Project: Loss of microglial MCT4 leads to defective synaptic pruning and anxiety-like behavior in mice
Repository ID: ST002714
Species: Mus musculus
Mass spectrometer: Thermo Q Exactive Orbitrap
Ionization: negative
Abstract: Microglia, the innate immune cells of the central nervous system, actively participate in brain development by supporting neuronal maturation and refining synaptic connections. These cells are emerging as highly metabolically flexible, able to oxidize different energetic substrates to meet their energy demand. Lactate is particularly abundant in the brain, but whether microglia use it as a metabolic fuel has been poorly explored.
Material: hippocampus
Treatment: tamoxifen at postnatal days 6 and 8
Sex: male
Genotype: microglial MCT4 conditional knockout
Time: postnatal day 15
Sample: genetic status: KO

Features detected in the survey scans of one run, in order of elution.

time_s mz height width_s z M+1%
142 271.119 4.5e3 5 - -
142 173.057 4.3e3 2 - -
142 94.924 3.8e3 4 - -
143 375.325 4.8e3 31 - -
143 239.059 4.3e4 2 - -
143 301.217 3.9e4 2 - -
143 121.028 2.9e4 9 - -
143 115.075 5.5e3 5 - -
145 524.278 4.2e4 4 1 35
145 769.502 2.1e4 3 1 75
145 251.201 2.0e4 2 - -
145 118.898 2.0e4 3 - -
145 373.277 1.6e4 33 - -
145 795.518 9.1e3 4 - -
145 614.358 8.7e3 7 - -
145 590.338 6.5e3 8 - -
145 125.899 6.1e3 4 - -
145 153.867 5.1e3 5 - -
145 151.039 5.0e3 7 - -
145 437.290 3.8e4 4 - -
145 423.273 1.5e4 4 - -
146 93.008 8.4e4 4 - -
146 116.024 5.3e4 4 - -
146 213.185 4.2e4 2 - -
146 137.890 2.7e4 7 - -
146 449.294 2.4e4 17 1 31
146 297.243 2.1e4 6 - -
146 150.888 1.4e4 4 - -
146 161.912 9.7e3 7 - -
146 413.245 6.5e3 4 - -
146 169.833 5.3e3 4 - -
146 172.957 5.2e3 8 - -
146 219.088 5.1e3 5 - -
146 199.097 4.9e3 12 - -
146 169.086 4.5e3 6 - -
146 149.993 4.4e3 8 - -
146 215.104 4.2e3 3 - -
146 315.145 3.9e3 5 - -
146 108.019 7.7e4 4 - -
146 141.019 4.6e4 3 - -
146 100.998 3.9e4 5 - -
146 94.003 3.2e4 5 - -
146 97.003 2.7e4 5 - -
146 107.011 2.0e4 5 - -
146 187.097 1.8e4 3 - -
146 98.023 1.7e4 4 - -
146 429.213 1.5e4 6 - -
146 121.998 1.5e4 4 - -
146 100.003 6.1e3 31 - -
146 99.990 5.0e3 3 - -
146 113.034 4.6e3 7 - -
146 191.056 4.4e3 2 - -
146 100.014 4.4e3 3 - -
146 92.032 3.8e3 6 - -
146 359.171 3.1e3 5 - -
147 618.484 6.8e3 16 - -
147 375.261 5.4e3 17 - -
147 129.091 4.3e3 6 - -
147 227.092 3.8e3 9 - -
147 466.309 3.7e3 2 - -
148 552.273 4.3e4 2 1 30
148 251.201 3.0e4 2 - -
148 363.209 8.8e4 2 - -
148 277.217 6.5e4 2 - -
148 171.102 4.1e4 2 - -
148 121.028 4.0e4 12 - -
148 387.293 3.4e4 53 - -
148 157.122 1.7e4 5 - -
148 375.313 1.2e4 22 - -
148 393.312 4.4e3 6 - -
148 451.325 3.7e3 6 - -
149 239.201 3.9e4 2 - -
149 521.390 8.6e3 25 - -
149 116.932 7.9e3 12 - -
149 116.932 7.0e3 13 - -
149 73.028 6.3e3 39 - -
149 213.015 5.4e3 4 - -
149 122.974 5.3e3 2 - -
149 468.233 5.0e3 4 - -
149 526.203 4.4e3 5 - -
149 155.070 4.3e3 4 - -
149 97.064 3.9e3 6 - -
149 97.578 3.8e3 9 - -
149 442.265 3.6e3 4 - -
149 794.544 3.5e3 4 - -
149 747.515 3.4e3 4 - -
149 234.975 4.5e3 5 - -
149 213.077 3.8e3 5 - -
150 157.086 1.7e4 2 - -
150 378.292 1.6e4 42 - -
150 480.309 1.4e4 16 - -
150 527.253 7.4e3 37 - -
150 125.899 6.7e3 7 - -
150 171.138 6.3e3 6 - -
150 470.286 5.3e3 16 - -
150 123.038 4.2e3 5 - -
150 776.545 4.1e3 3 - -
150 819.594 4.0e3 4 - -
150 766.515 3.9e3 4 - -
150 345.155 3.8e3 4 - -
